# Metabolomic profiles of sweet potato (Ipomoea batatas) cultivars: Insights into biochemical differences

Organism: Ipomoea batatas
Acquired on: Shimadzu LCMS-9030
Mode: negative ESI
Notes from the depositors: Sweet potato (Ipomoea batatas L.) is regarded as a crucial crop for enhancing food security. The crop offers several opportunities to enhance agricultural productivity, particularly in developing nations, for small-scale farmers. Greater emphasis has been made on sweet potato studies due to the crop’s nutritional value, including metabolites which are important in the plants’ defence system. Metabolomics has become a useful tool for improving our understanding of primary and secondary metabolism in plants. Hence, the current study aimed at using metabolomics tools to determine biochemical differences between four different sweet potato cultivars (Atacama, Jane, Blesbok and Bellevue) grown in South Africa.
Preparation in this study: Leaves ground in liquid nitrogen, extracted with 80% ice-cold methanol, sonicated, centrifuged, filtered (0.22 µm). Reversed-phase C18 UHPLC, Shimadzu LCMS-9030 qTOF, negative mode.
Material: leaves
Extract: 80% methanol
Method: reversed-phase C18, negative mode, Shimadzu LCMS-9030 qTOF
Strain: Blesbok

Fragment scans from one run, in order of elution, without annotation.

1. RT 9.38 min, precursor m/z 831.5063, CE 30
831.504 100%

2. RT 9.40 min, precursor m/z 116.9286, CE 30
100.927 100%

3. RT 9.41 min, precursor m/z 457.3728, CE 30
457.373 25%, 385.315 100%, 331.269 10%, 313.259 17%, 117.035 11%

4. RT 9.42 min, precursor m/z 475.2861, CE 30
307.264 100%

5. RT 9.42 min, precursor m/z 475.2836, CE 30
307.264 100%

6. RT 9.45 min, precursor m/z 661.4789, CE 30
526.226 7%, 364.738 22%, 255.235 100%, 171.006 48%, 152.995 57%

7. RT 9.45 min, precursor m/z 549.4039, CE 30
503.391 100%

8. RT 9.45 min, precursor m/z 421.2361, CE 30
185.022 100%

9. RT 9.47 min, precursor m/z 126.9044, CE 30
126.908 100%

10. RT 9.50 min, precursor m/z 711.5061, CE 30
283.268 37%, 281.248 55%, 277.217 100%

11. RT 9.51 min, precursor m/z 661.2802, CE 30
661.279 16%, 433.244 14%, 306.998 9%, 255.233 100%, 171.006 66%, 152.995 65%

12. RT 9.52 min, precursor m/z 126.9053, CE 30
126.903 100%

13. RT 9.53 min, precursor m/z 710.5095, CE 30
280.234 100%

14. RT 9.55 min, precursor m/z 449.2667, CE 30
281.249 100%

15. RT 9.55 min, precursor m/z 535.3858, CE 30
489.376 100%, 444.352 20%

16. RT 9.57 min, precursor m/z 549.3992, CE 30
242.120 100%

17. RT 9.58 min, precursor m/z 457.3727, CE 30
457.373 32%, 385.315 100%, 367.303 11%, 313.259 20%

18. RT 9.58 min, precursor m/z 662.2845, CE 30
256.235 44%, 255.234 100%, 152.996 71%

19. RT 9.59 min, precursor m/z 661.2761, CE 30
661.286 18%, 433.237 26%, 255.232 87%, 171.006 100%, 152.996 90%

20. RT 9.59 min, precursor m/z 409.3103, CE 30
409.312 100%

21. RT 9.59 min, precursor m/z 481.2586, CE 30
152.996 100%

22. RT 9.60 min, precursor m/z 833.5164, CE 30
833.511 100%, 217.120 6%

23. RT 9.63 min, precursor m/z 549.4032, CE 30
517.359 100%

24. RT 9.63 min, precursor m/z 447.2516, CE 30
279.233 100%

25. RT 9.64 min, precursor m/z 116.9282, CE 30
100.927 100%

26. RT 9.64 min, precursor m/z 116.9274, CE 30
100.926 100%

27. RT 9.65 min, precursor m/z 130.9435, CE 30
100.934 100%

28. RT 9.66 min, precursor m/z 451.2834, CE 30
283.265 100%

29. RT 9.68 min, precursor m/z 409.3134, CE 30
409.312 100%, 335.682 11%

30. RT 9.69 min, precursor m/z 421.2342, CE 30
185.023 100%

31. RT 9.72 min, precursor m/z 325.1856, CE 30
325.185 100%, 183.012 92%

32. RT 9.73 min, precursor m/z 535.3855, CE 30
489.382 100%

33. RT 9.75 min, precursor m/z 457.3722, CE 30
457.373 30%, 385.315 100%, 367.304 8%, 313.258 12%

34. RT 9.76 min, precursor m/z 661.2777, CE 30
661.277 23%, 433.237 26%, 255.233 100%, 227.038 11%, 171.006 65%, 152.996 43%

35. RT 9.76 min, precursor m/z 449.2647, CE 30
281.246 100%

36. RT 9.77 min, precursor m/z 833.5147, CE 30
833.514 100%, 203.934 4%

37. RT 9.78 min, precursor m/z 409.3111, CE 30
409.310 100%, 409.286 16%, 409.232 12%

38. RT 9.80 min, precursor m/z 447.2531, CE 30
279.233 100%

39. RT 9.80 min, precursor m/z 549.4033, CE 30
163.936 100%

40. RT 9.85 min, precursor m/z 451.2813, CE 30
283.263 100%
